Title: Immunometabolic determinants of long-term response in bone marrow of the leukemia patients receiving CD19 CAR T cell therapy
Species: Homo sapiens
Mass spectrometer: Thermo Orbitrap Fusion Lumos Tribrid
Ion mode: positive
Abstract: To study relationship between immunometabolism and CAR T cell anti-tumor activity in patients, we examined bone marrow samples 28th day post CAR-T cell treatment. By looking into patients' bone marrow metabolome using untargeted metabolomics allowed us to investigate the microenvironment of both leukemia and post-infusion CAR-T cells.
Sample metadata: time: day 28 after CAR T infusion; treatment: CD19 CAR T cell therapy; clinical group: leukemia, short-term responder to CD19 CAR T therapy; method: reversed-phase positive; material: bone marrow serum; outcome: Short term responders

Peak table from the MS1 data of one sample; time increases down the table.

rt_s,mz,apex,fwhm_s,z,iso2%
655,112.5196,1.2e6,9,-,-
655,294.1339,8.8e5,15,-,-
655,851.5758,8.4e5,8,-,-
656,362.1654,4.4e6,3,-,-
656,704.4896,2.5e6,12,-,-
656,742.7163,2.3e6,7,-,-
656,765.5261,2.3e6,11,-,-
656,360.2382,1.8e6,15,-,-
656,836.1741,1.7e6,7,-,-
656,740.5130,1.6e6,8,-,-
656,803.0575,1.6e6,8,-,-
656,798.3504,1.5e6,11,-,-
656,909.6208,1.4e6,4,-,-
656,810.1580,1.3e6,3,-,-
656,330.1911,1.2e6,9,-,-
656,885.6035,1.2e6,3,-,-
656,748.8490,9.8e5,10,-,-
656,372.2380,8.9e5,12,-,-
656,804.5517,2.0e6,15,-,-
656,724.3345,1.8e6,8,-,-
656,733.8405,1.5e6,17,-,-
656,677.4694,1.2e6,9,3,-
656,449.3628,9.1e5,7,-,-
656,390.2124,9.1e5,5,-,-
657,751.1206,2.5e6,8,-,-
657,751.3208,2.4e6,10,-,-
657,838.9764,1.9e6,11,-,-
657,733.6729,1.6e6,7,3,-
657,815.5590,1.5e6,16,-,-
657,716.9962,1.5e6,7,-,-
657,727.5029,1.3e6,5,-,-
657,809.9586,1.3e6,9,-,-
657,733.3088,1.2e6,12,-,-
657,702.1546,1.1e6,4,-,-
657,811.8899,1.1e6,5,-,-
657,755.6878,1.1e6,6,-,-
657,178.2879,3.8e6,4,-,-
657,821.5649,2.5e6,5,-,-
657,724.5045,2.5e6,6,1,54
657,742.5148,2.4e6,10,-,-
657,742.3153,2.2e6,9,-,-
657,426.3945,2.1e6,3,-,-
657,847.5800,2.0e6,6,-,-
657,704.2911,1.9e6,3,-,-
657,381.3363,1.9e6,3,-,-
657,762.5270,1.9e6,12,-,-
657,772.5291,1.8e6,11,2,-
657,782.5340,1.8e6,5,-,-
657,800.7527,1.7e6,18,-,-
657,786.3431,1.7e6,4,-,-
657,758.0221,1.7e6,5,-,-
657,701.9861,1.6e6,7,-,-
657,755.5220,1.5e6,12,-,-
657,675.0720,1.4e6,5,-,-
657,718.4976,1.4e6,9,-,-
657,729.5029,1.4e6,10,-,-
657,765.3601,1.3e6,7,3,-
657,731.0039,1.3e6,4,-,-
657,719.4998,1.3e6,6,-,-
657,704.0897,1.2e6,7,-,-
657,839.3315,1.2e6,9,-,-
657,759.5222,1.2e6,4,-,-
657,741.1796,1.1e6,3,-,-
657,865.3924,1.1e6,10,-,-
657,679.4482,1.0e6,6,-,-
657,748.6819,1.0e6,3,-,-
657,183.1017,8.7e5,9,-,-
658,453.3187,4.8e6,3,-,-
658,724.9052,2.7e6,4,-,-
658,758.1885,2.5e6,10,-,-
658,713.0969,2.3e6,4,-,-
658,818.3639,2.1e6,6,-,-
658,716.8290,2.1e6,10,-,-
658,831.5721,1.9e6,9,1,-
658,789.5429,1.8e6,10,-,-
658,709.3237,1.8e6,2,-,-
658,744.0176,1.5e6,7,-,-
658,734.5014,1.4e6,7,-,-
658,274.1650,1.3e6,17,-,-
658,856.3875,1.2e6,3,-,-
658,744.2726,1.2e6,7,-,-
658,797.2131,1.2e6,6,-,-
658,859.3900,1.1e6,7,-,-
658,715.6974,1.0e6,6,-,-
658,458.2748,9.5e5,9,-,-
659,733.7107,2.3e6,8,-,-
659,724.7045,2.0e6,10,-,-
659,762.9275,1.7e6,6,-,-
659,771.9352,1.7e6,11,-,-
659,722.1012,1.5e6,16,-,-
659,868.5967,1.4e6,9,-,-
659,865.5933,1.3e6,15,-,-
659,810.5533,1.2e6,5,-,-
659,868.3958,1.0e6,5,-,-
659,724.1648,9.6e5,4,-,-
659,750.5165,2.2e6,10,2,-
659,239.2371,2.1e6,2,-,-
659,224.1233,2.0e6,2,-,-
659,215.1178,1.9e6,2,-,-
659,108.5175,1.6e6,109,-,-
